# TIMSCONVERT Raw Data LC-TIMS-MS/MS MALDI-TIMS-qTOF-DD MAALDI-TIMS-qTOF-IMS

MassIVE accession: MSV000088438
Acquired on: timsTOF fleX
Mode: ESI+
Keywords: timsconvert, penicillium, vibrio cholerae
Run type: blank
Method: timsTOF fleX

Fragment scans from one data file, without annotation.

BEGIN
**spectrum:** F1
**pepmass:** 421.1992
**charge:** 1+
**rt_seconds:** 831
# m/e	I
421.2009	100
421.2042	43
337.9915	25
418.3582	22
115.9175	16
217.0464	14
END

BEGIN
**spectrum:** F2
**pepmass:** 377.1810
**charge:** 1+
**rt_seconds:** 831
# m/e	I
377.1826	100
377.1796	56
377.1857	43
377.1765	34
107.9685	8
337.0653	6
END

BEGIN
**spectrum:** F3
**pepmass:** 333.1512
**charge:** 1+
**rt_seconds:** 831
# m/e	I
333.1543	100
333.1514	39
177.0179	7
270.9951	6
247.0215	5
261.1003	5
211.9088	5
261.0952	4
259.1200	4
196.8739	4
END

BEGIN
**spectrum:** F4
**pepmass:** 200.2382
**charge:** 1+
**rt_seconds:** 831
# m/e	I
200.2407	100
200.2385	36
116.1456	7
116.1439	5
117.1475	1
END

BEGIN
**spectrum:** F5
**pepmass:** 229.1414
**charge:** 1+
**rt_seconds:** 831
# m/e	I
229.1444	100
229.1468	81
229.1420	37
229.1396	18
229.1348	16
229.1037	12
229.1922	2
END

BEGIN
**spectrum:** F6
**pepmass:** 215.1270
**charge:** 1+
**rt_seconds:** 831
# m/e	I
215.1300	100
215.1277	41
215.1253	31
157.0901	23
END

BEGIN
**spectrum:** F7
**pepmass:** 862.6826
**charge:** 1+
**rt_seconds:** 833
# m/e	I
200.2385	100
200.2407	82
200.2430	23
201.2415	12
201.2438	10
201.2460	8
END

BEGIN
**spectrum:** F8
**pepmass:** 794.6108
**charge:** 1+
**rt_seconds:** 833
# m/e	I
130.1608	100
131.1652	7
END

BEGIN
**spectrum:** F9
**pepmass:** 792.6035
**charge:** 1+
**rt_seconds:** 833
# m/e	I
130.1608	100
131.1652	6
128.1458	4
792.6125	4
END

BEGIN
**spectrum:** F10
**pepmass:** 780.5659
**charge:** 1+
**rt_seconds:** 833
# m/e	I
118.1245	100
118.1227	58
118.1262	23
116.1082	9
116.1099	6
119.1279	5
118.0884	3
END

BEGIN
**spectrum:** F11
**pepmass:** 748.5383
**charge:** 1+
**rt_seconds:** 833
# m/e	I
102.1301	100
118.1245	23
101.0708	22
102.0918	15
663.4550	13
103.1323	11
686.4407	9
130.1608	4
685.4391	4
746.6039	4
END

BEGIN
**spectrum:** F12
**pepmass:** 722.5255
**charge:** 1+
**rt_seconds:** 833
# m/e	I
722.5259	100
663.4550	65
664.4567	24
664.4648	18
685.4350	8
665.4592	5
200.2363	4
720.6030	4
665.4714	4
685.4268	3
END

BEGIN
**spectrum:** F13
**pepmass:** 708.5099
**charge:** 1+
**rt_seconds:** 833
# m/e	I
708.5133	100
663.4509	30
663.4591	21
607.3858	7
664.4526	7
664.4689	7
663.4672	6
607.3975	4
665.4592	3
608.4027	3
END

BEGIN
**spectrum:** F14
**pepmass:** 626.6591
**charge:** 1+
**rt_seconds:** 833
# m/e	I
626.6626	100
535.6097	6
END

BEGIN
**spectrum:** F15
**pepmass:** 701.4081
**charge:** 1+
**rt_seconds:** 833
# m/e	I
701.4141	100
633.5091	2
685.4350	2
496.4525	1
END

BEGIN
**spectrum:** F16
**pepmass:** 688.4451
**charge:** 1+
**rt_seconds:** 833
# m/e	I
686.4407	100
END

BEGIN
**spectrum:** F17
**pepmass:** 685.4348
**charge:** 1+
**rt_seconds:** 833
# m/e	I
685.4391	100
685.4350	65
685.4433	41
685.4681	2
685.4722	1
END

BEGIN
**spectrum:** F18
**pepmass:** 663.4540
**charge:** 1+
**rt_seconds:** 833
# m/e	I
663.4591	100
607.3936	24
607.3780	9
608.4027	7
608.3910	6
147.1187	4
551.3287	4
383.1384	2
553.3342	2
552.3422	2
END

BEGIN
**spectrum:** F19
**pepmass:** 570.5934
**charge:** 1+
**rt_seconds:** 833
# m/e	I
570.5997	100
570.6072	88
570.5921	54
END

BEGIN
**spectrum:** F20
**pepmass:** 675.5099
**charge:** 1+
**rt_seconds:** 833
# m/e	I
675.5170	100
675.5128	32
611.5367	27
675.5087	23
123.1157	23
99.0805	22
488.3802	19
317.1554	17
673.5346	17
673.5305	7
END

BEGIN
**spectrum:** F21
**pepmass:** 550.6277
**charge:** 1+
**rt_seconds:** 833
# m/e	I
550.6314	100
550.6277	39
550.6573	3
550.1976	1
550.5016	1
END

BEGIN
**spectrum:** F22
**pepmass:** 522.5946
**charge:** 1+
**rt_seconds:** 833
# m/e	I
522.6005	100
522.5896	20
522.6474	5
END

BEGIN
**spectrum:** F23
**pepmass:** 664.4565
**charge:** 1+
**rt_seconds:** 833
# m/e	I
664.4648	100
145.1225	69
664.4608	64
649.5993	56
660.3448	45
133.0906	44
133.0633	38
662.4419	38
505.4219	37
505.4041	34
END

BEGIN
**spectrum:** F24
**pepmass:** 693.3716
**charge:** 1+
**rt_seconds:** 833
# m/e	I
693.3766	100
691.4471	16
142.0624	12
155.0902	8
625.3262	7
553.1670	5
158.9654	5
END

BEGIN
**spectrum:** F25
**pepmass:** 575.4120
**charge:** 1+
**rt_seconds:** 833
# m/e	I
575.4151	100
122.0694	14
560.3896	13
505.2159	13
133.0888	11
560.3821	11
559.3838	10
559.3987	10
573.4380	8
493.1342	5
END

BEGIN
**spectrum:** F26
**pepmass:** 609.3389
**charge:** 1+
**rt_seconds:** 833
# m/e	I
609.3424	100
609.3385	55
609.3463	23
609.3151	1
608.3286	1
609.2605	1
609.2917	1
END

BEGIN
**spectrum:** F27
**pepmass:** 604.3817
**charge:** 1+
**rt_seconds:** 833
# m/e	I
604.3829	100
177.1315	90
604.3868	89
531.2956	76
263.1676	67
177.1294	63
207.1032	56
177.1273	55
475.2343	53
604.3790	49
END

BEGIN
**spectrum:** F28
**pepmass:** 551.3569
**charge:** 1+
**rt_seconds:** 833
# m/e	I
551.3547	100
551.3621	57
551.3510	33
101.0613	18
488.2894	18
112.0507	17
437.2623	17
533.3519	17
423.2531	16
409.1172	4
END

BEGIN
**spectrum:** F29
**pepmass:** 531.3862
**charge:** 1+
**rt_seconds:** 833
# m/e	I
531.3867	100
531.3903	63
531.3830	49
515.3573	31
531.3939	23
515.3609	14
99.0947	13
135.0613	13
515.3537	10
352.1516	10
END

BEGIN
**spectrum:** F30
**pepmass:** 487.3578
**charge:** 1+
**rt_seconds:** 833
# m/e	I
487.3645	100
487.3610	58
487.3575	37
487.3540	31
165.0943	14
232.9130	13
471.3323	12
428.2125	10
133.0906	10
231.2158	10
END
